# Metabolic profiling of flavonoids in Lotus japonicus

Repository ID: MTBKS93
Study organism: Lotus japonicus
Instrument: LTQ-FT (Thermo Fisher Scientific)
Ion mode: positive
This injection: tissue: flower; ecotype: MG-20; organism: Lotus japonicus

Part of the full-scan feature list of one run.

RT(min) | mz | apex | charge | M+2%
45.38 | 266.234 | 2.3e5 | - | -
45.46 | 294.265 | 2.6e5 | 1 | -
45.46 | 583.335 | 2.1e5 | 1 | -
45.63 | 294.265 | 2.4e5 | 1 | -
45.78 | 294.265 | 2.4e5 | - | -
45.88 | 266.234 | 2.3e5 | - | -
46.17 | 266.234 | 2.5e5 | - | -
46.19 | 294.265 | 2.6e5 | - | -
46.22 | 525.329 | 3.7e5 | 1 | 4
46.25 | 294.265 | 2.7e5 | 1 | -
46.40 | 266.234 | 2.4e5 | - | -
46.55 | 266.234 | 2.4e5 | 1 | -
46.56 | 294.265 | 2.7e5 | 1 | -
46.57 | 651.305 | 9.6e5 | 1 | 6
46.69 | 471.222 | 1.8e5 | 1 | -
46.95 | 294.265 | 2.5e5 | 1 | -
47.32 | 294.265 | 2.4e5 | - | -
47.53 | 294.265 | 2.4e5 | 1 | -
47.79 | 294.265 | 2.6e5 | 1 | -
48.18 | 266.234 | 2.3e5 | - | -
48.37 | 294.265 | 2.5e5 | - | -
48.46 | 271.189 | 7.7e5 | - | -
48.47 | 266.234 | 2.4e5 | 1 | -
49.08 | 810.921 | 2.0e5 | - | -
49.10 | 294.265 | 2.6e5 | 1 | -
49.31 | 271.189 | 8.0e5 | - | -
49.33 | 378.037 | 7.9e5 | - | -
49.33 | 537.293 | 2.1e5 | 1 | -
49.35 | 633.295 | 2.2e5 | 1 | 7
49.36 | 266.234 | 2.4e5 | - | -
49.39 | 973.506 | 2.2e5 | 1 | 16
49.48 | 294.265 | 2.3e5 | - | -
49.59 | 810.419 | 2.3e5 | - | -
49.61 | 1124.689 | 1.8e5 | - | -
49.62 | 294.265 | 2.4e5 | - | -
49.62 | 266.234 | 2.3e5 | - | -
49.73 | 609.284 | 3.9e5 | - | -
49.80 | 294.265 | 2.4e5 | - | -
49.89 | 1123.686 | 2.5e5 | - | -
50.08 | 380.034 | 2.6e5 | - | -
50.08 | 282.280 | 2.4e5 | 1 | -
50.08 | 260.114 | 2.0e5 | - | -
50.11 | 376.040 | 8.7e5 | - | -
50.17 | 609.285 | 3.0e5 | - | -
50.17 | 260.114 | 2.1e5 | - | -
50.24 | 282.281 | 1.9e5 | - | -
51.23 | 810.420 | 2.6e5 | 2 | -
51.27 | 814.993 | 2.5e5 | 1 | 100
51.49 | 816.989 | 2.9e5 | - | -
51.49 | 814.992 | 2.8e5 | - | -
51.51 | 609.284 | 5.3e5 | 1 | -
51.51 | 480.987 | 3.0e5 | - | -
51.51 | 478.989 | 2.0e5 | - | -
51.53 | 810.419 | 3.2e5 | 1 | -
51.61 | 609.283 | 5.3e5 | 1 | -
51.75 | 480.990 | 3.1e5 | 1 | -
51.75 | 478.991 | 2.1e5 | - | -
51.76 | 810.924 | 2.8e5 | - | -
51.86 | 481.000 | 2.8e5 | - | -
52.11 | 810.418 | 3.0e5 | - | -
52.11 | 814.990 | 2.6e5 | - | -
52.28 | 816.988 | 2.9e5 | 1 | 59
52.28 | 810.919 | 2.8e5 | 2 | -
52.28 | 814.991 | 2.7e5 | - | -
52.31 | 609.286 | 5.0e5 | 1 | 6
52.31 | 478.991 | 2.0e5 | 1 | -
52.70 | 810.420 | 3.3e5 | 2 | -
52.70 | 814.992 | 3.1e5 | 1 | 97
52.93 | 480.987 | 2.7e5 | 1 | -
52.93 | 478.990 | 1.9e5 | 1 | -
53.02 | 478.994 | 1.9e5 | - | -
53.10 | 478.989 | 1.8e5 | - | -
53.31 | 480.988 | 3.0e5 | - | -
53.39 | 810.418 | 3.3e5 | 2 | -
53.39 | 814.991 | 3.0e5 | 1 | 101
53.44 | 810.432 | 2.5e5 | 2 | -
53.44 | 815.005 | 2.3e5 | 1 | -
53.44 | 478.992 | 1.9e5 | 1 | -
53.60 | 810.419 | 3.4e5 | 2 | -
53.60 | 814.992 | 3.0e5 | 1 | 100
53.68 | 815.009 | 2.3e5 | - | -
53.68 | 810.937 | 2.2e5 | - | -
53.68 | 478.995 | 1.9e5 | - | -
53.80 | 480.989 | 3.1e5 | 1 | 48
53.84 | 810.924 | 2.8e5 | - | -
53.84 | 478.990 | 1.9e5 | 1 | -
54.01 | 814.988 | 2.3e5 | - | -
54.06 | 478.991 | 1.9e5 | 1 | -
54.32 | 810.418 | 3.5e5 | - | -
54.32 | 814.991 | 3.1e5 | - | -
54.32 | 818.986 | 1.7e5 | - | -
54.40 | 609.284 | 5.8e5 | 1 | -
54.51 | 810.418 | 3.6e5 | 2 | -
54.51 | 814.993 | 2.9e5 | 1 | -
54.53 | 480.986 | 3.0e5 | - | -
54.53 | 610.286 | 1.8e5 | - | -
54.56 | 810.958 | 2.2e5 | - | -
54.75 | 816.989 | 3.0e5 | - | -
54.75 | 480.986 | 2.8e5 | 1 | -
54.94 | 815.026 | 1.8e5 | - | -
54.99 | 810.920 | 2.7e5 | 1 | -
54.99 | 480.986 | 2.3e5 | 1 | -
55.10 | 814.990 | 2.5e5 | 1 | 106
55.11 | 810.417 | 3.0e5 | 2 | -
55.20 | 479.003 | 2.0e5 | - | -
55.33 | 810.418 | 3.3e5 | 2 | -
55.33 | 814.991 | 3.0e5 | 1 | -
55.36 | 478.992 | 2.0e5 | 1 | -
55.45 | 817.001 | 3.0e5 | - | -
55.56 | 480.988 | 3.0e5 | - | -
55.56 | 815.002 | 2.8e5 | - | -
55.56 | 610.291 | 1.7e5 | 1 | -
55.57 | 810.422 | 3.3e5 | 2 | -
55.57 | 816.989 | 3.0e5 | - | -
55.57 | 478.989 | 1.9e5 | 1 | -
55.86 | 810.923 | 2.8e5 | - | -
55.86 | 478.990 | 1.9e5 | 1 | -
55.86 | 818.988 | 1.7e5 | - | -
55.93 | 810.421 | 3.1e5 | - | -
55.95 | 609.285 | 4.9e5 | 1 | 6
55.95 | 816.992 | 3.2e5 | 1 | -
55.98 | 478.994 | 2.0e5 | - | -
56.06 | 478.989 | 1.7e5 | - | -
56.27 | 480.987 | 2.5e5 | - | -
56.31 | 810.420 | 3.2e5 | 2 | -
56.41 | 814.992 | 3.1e5 | 1 | -
56.41 | 818.986 | 1.7e5 | - | -
56.50 | 480.985 | 2.0e5 | - | -
56.53 | 478.991 | 1.7e5 | - | -
56.55 | 816.997 | 2.9e5 | - | -
56.55 | 814.994 | 2.8e5 | - | -
56.55 | 810.929 | 2.6e5 | - | -
56.60 | 480.999 | 2.6e5 | - | -
56.86 | 816.987 | 2.8e5 | - | -
